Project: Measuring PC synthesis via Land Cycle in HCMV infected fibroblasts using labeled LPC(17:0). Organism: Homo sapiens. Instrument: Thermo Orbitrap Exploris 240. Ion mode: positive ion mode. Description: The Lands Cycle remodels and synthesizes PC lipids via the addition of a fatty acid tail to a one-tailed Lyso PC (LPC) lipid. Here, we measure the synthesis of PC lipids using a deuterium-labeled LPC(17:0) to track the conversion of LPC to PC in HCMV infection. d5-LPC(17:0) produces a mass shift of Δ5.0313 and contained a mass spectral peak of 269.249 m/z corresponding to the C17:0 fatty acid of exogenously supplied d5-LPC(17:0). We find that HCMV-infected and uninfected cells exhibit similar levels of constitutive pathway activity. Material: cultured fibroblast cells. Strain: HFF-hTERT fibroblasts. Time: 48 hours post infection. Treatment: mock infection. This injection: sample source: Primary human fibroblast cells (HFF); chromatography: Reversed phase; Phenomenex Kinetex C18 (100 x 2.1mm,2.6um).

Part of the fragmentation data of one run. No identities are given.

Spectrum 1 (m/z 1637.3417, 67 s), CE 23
mz,intensity
156.2645,512
163.4446,665
202.0893,999
228.9685,577
234.8468,536
297.9076,564
753.7300,582

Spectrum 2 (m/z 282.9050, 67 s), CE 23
mz,intensity
56.1848,725
57.2597,815
62.9067,768
73.6412,765
78.6463,783
79.5594,764
80.6823,888
82.5363,937
142.2899,871
143.0772,709
154.3638,715
159.7466,999
162.7460,860
185.7547,857

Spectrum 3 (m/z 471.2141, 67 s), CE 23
mz,intensity
62.0092,141
124.9498,142
153.8500,135
157.0960,180
196.8689,137
285.0836,143
471.2149,999

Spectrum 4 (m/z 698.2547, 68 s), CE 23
mz,intensity
228.9676,999
239.0949,257
257.9774,296
337.3036,235
373.9487,235
441.7674,249
447.2754,226

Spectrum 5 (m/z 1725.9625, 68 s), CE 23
mz,intensity
178.1249,999
183.3981,882
236.8754,951
266.3851,864
364.2564,847
401.2559,827
457.7474,870
521.4095,983

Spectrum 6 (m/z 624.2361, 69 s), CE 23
mz,intensity
100.5304,866
114.5652,867
126.9385,799
280.0056,999
504.1643,945

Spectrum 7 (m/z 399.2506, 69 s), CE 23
mz,intensity
79.8687,734
98.1378,772
130.1591,767
151.0345,737
208.0302,838
343.3682,999

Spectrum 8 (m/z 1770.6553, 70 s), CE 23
mz,intensity
202.0894,621
217.9422,350
228.9600,999
228.9747,748
243.3854,329
278.9963,412
1276.8013,375

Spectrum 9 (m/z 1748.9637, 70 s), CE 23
mz,intensity
180.2954,737
185.7731,772
228.9595,826
228.9723,913
270.3392,866
285.0601,791
290.0105,841
319.4640,742
392.8290,811
484.4105,882
768.4347,957
1234.3976,759
1692.1906,999

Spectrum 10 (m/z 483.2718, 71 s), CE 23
mz,intensity
60.0431,859
102.8502,782
198.1370,824
228.9655,999
248.9095,831
266.3311,725
303.2537,984

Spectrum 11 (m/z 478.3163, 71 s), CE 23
mz,intensity
58.0480,368
88.9783,517
174.8230,316
178.1060,321
191.1783,363
228.9716,999
233.7710,347
280.8647,353
320.2401,367
325.6759,377

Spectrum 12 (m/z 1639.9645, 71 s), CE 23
mz,intensity
228.9687,999
234.8249,336
350.1904,344
363.8989,341
